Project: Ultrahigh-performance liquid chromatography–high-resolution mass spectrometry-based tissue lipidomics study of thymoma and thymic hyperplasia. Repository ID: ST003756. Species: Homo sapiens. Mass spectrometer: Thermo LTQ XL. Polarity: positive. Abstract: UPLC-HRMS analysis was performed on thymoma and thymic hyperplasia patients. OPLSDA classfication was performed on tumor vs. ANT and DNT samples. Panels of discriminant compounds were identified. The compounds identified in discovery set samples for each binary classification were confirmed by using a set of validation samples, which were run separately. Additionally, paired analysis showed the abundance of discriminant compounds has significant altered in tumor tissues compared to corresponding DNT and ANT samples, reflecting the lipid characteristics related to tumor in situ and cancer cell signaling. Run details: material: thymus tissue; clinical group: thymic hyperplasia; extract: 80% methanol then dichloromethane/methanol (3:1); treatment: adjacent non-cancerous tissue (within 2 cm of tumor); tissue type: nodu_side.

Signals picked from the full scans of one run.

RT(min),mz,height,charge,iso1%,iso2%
1.19,567.419,1.7e4,-,-,-
1.19,892.330,1.6e4,-,-,-
1.19,141.140,1.5e4,-,-,-
1.19,1171.032,1.4e4,-,-,-
1.19,649.509,1.2e4,-,-,-
1.19,1005.684,1.1e4,-,-,-
1.20,134.045,9.1e4,-,-,-
1.20,564.536,7.3e4,1,13,-
1.20,574.534,6.7e4,1,56,-
1.20,198.090,4.4e4,-,-,-
1.20,651.524,3.8e4,1,22,-
1.20,813.497,3.6e4,1,58,-
1.20,724.673,2.3e4,-,-,-
1.20,785.502,2.3e4,-,-,-
1.20,130.086,2.0e4,-,-,-
1.20,288.287,1.8e4,-,-,-
1.20,996.761,1.6e4,1,64,-
1.20,247.230,1.4e4,-,-,-
1.20,751.191,1.3e4,-,-,-
1.20,265.247,1.2e4,-,-,-
1.20,774.699,1.2e4,-,-,-
1.20,924.138,1.2e4,-,-,-
1.20,704.073,1.1e4,-,-,-
1.22,563.526,8.5e4,1,41,11
1.22,918.745,8.3e4,1,61,22
1.22,563.590,6.2e4,1,41,-
1.22,913.752,5.8e4,1,61,-
1.22,283.742,5.6e4,-,-,-
1.22,564.574,5.5e4,1,19,-
1.22,688.368,5.1e4,1,42,-
1.22,282.293,4.3e4,-,-,-
1.22,857.309,3.8e4,-,-,-
1.22,199.962,3.8e4,-,-,-
1.22,563.487,3.1e4,-,-,-
1.22,723.643,2.6e4,-,-,-
1.22,1147.987,2.4e4,1,111,-
1.22,339.345,2.3e4,-,-,-
1.22,582.498,2.3e4,-,-,-
1.22,1199.030,2.3e4,-,-,-
1.22,625.534,2.2e4,1,39,-
1.22,1147.032,2.1e4,1,98,-
1.22,921.744,2.0e4,-,-,-
1.22,799.842,1.9e4,-,-,-
1.22,716.149,1.8e4,-,-,-
1.22,299.313,1.5e4,-,-,-
1.22,364.341,1.4e4,-,-,-
1.22,574.513,1.1e4,2,88,-
1.22,161.107,1.1e4,-,-,-
1.23,282.272,9.8e4,1,11,-
1.23,648.506,7.0e4,-,-,-
1.23,282.295,5.7e4,-,-,-
1.23,282.266,4.5e4,1,23,-
1.23,563.511,4.2e4,-,-,-
1.23,914.804,2.6e4,1,34,-
1.23,563.630,2.2e4,-,-,-
1.23,651.531,2.1e4,1,57,-
1.23,244.191,2.0e4,-,-,-
1.23,682.518,1.6e4,-,-,-
1.23,433.284,1.5e4,-,-,-
1.23,901.627,1.4e4,-,-,-
1.23,282.311,1.4e4,-,-,-
1.23,282.237,1.4e4,-,-,-
1.23,350.254,1.3e4,-,-,-
1.25,566.406,2.9e4,-,-,-
1.25,563.621,2.7e4,-,-,-
1.25,563.478,2.7e4,-,-,-
1.25,282.254,2.7e4,-,-,-
1.25,282.260,2.6e4,-,-,-
1.25,282.304,2.4e4,-,-,-
1.25,282.296,2.2e4,-,-,-
1.25,282.307,1.8e4,-,-,-
1.25,727.601,1.6e4,-,-,-
1.25,665.617,1.5e4,-,-,-
1.25,680.523,1.4e4,-,-,-
1.25,723.544,1.2e4,-,-,-
1.25,701.508,1.1e4,-,-,-
1.26,589.566,9.3e4,1,39,-
1.26,199.965,2.9e4,-,-,-
1.26,386.353,2.6e4,-,-,-
1.26,563.504,2.4e4,-,-,-
1.26,370.277,2.2e4,-,-,-
1.26,767.686,1.6e4,1,59,-
1.26,835.585,1.6e4,2,73,-
1.26,564.598,1.5e4,-,-,-
1.26,375.277,1.2e4,-,-,-
1.26,338.333,1.2e4,-,-,-
1.28,546.437,2.9e4,1,38,-
1.28,508.376,1.9e4,-,-,-
1.28,444.362,1.6e4,-,-,-
1.28,857.597,1.5e4,2,79,-
1.28,472.356,1.3e4,-,-,-
1.28,879.608,1.1e4,2,90,-
1.29,325.321,1.4e4,-,-,-
1.29,384.360,1.1e4,-,-,-
1.31,308.295,7.3e4,-,-,-
1.31,296.295,5.4e4,-,-,-
1.31,384.357,1.5e4,-,-,-
1.32,813.570,2.1e4,2,82,-
1.32,551.550,1.2e4,-,-,-
1.34,791.559,2.5e4,2,83,-
1.34,577.565,1.8e4,1,46,-
1.34,384.336,1.5e4,-,-,-
1.34,334.310,1.4e4,-,-,-
1.35,769.546,3.4e4,2,85,-
1.37,458.305,2.1e4,-,-,-
1.37,356.279,1.2e4,-,-,-
1.37,510.390,1.1e4,-,-,-
1.40,747.532,3.1e4,2,88,-
1.40,426.357,2.8e4,1,24,-
1.40,431.312,2.1e4,1,26,-
1.40,726.522,1.5e4,-,-,-
1.43,703.507,4.0e4,2,69,-
1.43,725.519,3.8e4,2,83,-
1.46,681.494,4.3e4,2,69,-
1.48,716.400,2.7e4,1,34,-
1.48,116.143,1.9e4,-,-,-
1.50,659.481,4.7e4,2,73,-
1.50,130.159,1.6e4,-,-,-
1.50,125.107,1.5e4,-,-,-
1.50,328.321,1.4e4,-,-,-
1.51,162.113,3.4e4,-,-,-
1.51,137.046,3.0e4,-,-,-
1.51,184.073,2.3e4,-,-,-
1.51,103.123,2.0e4,-,-,-
1.51,230.248,1.3e4,-,-,-
1.51,113.107,1.2e4,-,-,-
1.51,204.123,1.2e4,-,-,-
1.53,637.468,3.4e4,2,65,-
1.56,615.454,1.9e4,2,81,-
1.58,512.394,3.2e4,1,26,-
1.58,790.557,1.2e4,-,-,-
1.60,368.247,1.6e4,-,-,-
1.60,593.442,1.4e4,2,77,-
1.60,358.277,1.4e4,-,-,-
1.60,401.340,1.2e4,-,-,-
1.61,105.042,5.4e4,-,-,-
1.61,306.277,4.3e4,1,11,-
1.61,615.579,1.8e4,1,41,-
1.61,198.090,1.7e4,-,-,-
1.61,348.266,1.5e4,-,-,-
1.63,641.595,5.4e4,1,40,6
1.63,394.262,2.6e4,-,-,-
1.63,648.647,1.8e4,1,25,-
1.63,549.407,1.6e4,1,42,-
1.63,677.549,1.3e4,1,33,-
1.63,1182.066,1.1e4,1,114,40
1.68,571.428,1.4e4,2,50,-
1.69,647.644,4.7e4,-,-,-
1.69,310.320,1.6e4,1,21,-
1.71,310.318,2.3e4,1,24,-
1.72,456.441,6.2e4,1,18,-
1.72,310.303,2.2e4,1,24,-
1.76,336.326,8.0e4,1,12,-
1.77,645.628,3.7e4,1,40,-
1.79,371.315,2.0e4,1,18,-
1.79,336.312,1.2e4,-,-,-
1.79,388.342,1.2e4,-,-,-
1.81,372.293,6.7e4,1,10,-
1.81,619.598,1.2e4,-,-,-
1.84,121.122,1.0e5,-,-,-
1.87,512.394,2.7e4,1,27,-
1.89,479.373,5.2e4,1,21,-
1.91,368.425,4.7e4,1,14,-
1.91,225.149,1.1e4,-,-,-
1.97,434.305,1.7e4,1,23,-
2.04,934.640,1.8e4,1,66,23
2.06,538.144,2.1e4,1,27,16
2.06,431.178,1.6e4,1,23,-
2.10,121.122,9.4e4,-,-,-
2.13,171.149,7.4e4,-,-,-
2.13,125.986,4.9e4,-,-,-
2.16,542.431,1.2e4,1,32,-
2.22,435.346,3.5e4,1,14,-
2.23,104.070,1.4e4,-,-,-
2.29,130.159,3.2e4,-,-,-
2.38,410.318,2.9e4,1,21,-
2.39,142.026,2.4e4,-,-,-
2.41,238.144,5.0e4,-,-,-
2.43,488.394,4.3e4,1,18,-
2.45,516.425,3.3e4,1,19,-
2.50,121.122,8.3e4,-,-,-
2.50,187.126,1.5e4,-,-,-
2.57,621.628,2.0e4,1,36,-
2.61,647.645,4.4e4,1,41,-
2.62,623.644,3.3e4,1,33,-
2.62,360.323,2.1e4,1,18,-
2.66,422.294,1.2e4,1,18,-
2.69,407.352,6.5e4,1,13,-
2.69,484.472,4.2e4,1,20,-
2.69,122.096,2.8e4,-,-,-
2.76,383.399,1.2e4,-,-,-
2.78,125.986,5.0e4,-,-,-
2.87,642.436,5.4e4,1,30,7
2.87,670.467,3.0e4,1,36,-
2.87,384.336,1.1e4,-,-,-
2.88,121.122,9.9e4,-,-,-
2.99,125.107,3.0e4,-,-,-
3.04,516.426,7.3e4,1,20,-
3.08,415.357,2.3e4,1,18,-
3.08,434.375,2.0e4,1,20,-
